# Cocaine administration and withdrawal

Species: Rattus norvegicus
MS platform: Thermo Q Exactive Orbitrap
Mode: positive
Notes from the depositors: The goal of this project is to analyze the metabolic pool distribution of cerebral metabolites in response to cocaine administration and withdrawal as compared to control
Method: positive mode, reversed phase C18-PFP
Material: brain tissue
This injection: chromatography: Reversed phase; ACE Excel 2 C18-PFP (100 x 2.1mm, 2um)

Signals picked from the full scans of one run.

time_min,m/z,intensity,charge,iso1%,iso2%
3.24,334.2,3.6e4,-,-,-
3.24,206.9,3.3e4,-,-,-
3.24,550.3,3.2e4,1,33,-
3.24,80.3,2.8e4,-,-,-
3.24,191.1,2.3e4,-,-,-
3.24,100.2,2.2e4,-,-,-
3.25,97.9,7.4e4,-,-,-
3.25,194.1,6.7e4,-,-,-
3.25,174.2,3.5e4,-,-,-
3.25,193.2,3.4e4,-,-,-
3.25,328.2,3.1e4,-,-,-
3.25,295.2,3.0e4,-,-,-
3.25,296.2,2.9e4,-,-,-
3.26,213.0,5.6e4,-,-,-
3.26,192.1,5.4e4,-,-,-
3.26,247.3,3.5e4,-,-,-
3.26,275.2,2.3e4,-,-,-
3.26,368.2,2.2e4,-,-,-
3.26,253.1,2.5e4,-,-,-
3.26,764.1,2.3e4,1,77,-
3.27,147.1,3.3e4,-,-,-
3.28,569.3,3.9e4,1,31,-
3.28,209.0,3.6e4,-,-,-
3.28,340.2,3.1e4,-,-,-
3.28,291.1,2.3e4,-,-,-
3.28,462.4,5.4e4,-,-,-
3.28,463.4,4.3e4,1,48,-
3.28,94.2,3.1e4,-,-,-
3.31,173.0,7.4e4,-,-,-
3.31,214.0,9.9e4,-,-,-
3.31,301.1,3.8e4,-,-,-
3.31,333.2,2.7e4,-,-,-
3.31,356.9,2.5e4,-,-,-
3.32,280.1,4.2e4,-,-,-
3.32,303.2,2.2e4,-,-,-
3.33,707.3,4.7e4,1,48,-
3.33,343.0,4.3e4,1,38,-
3.33,265.1,3.6e4,-,-,-
3.33,350.2,3.5e4,-,-,-
3.33,876.2,3.5e4,1,55,-
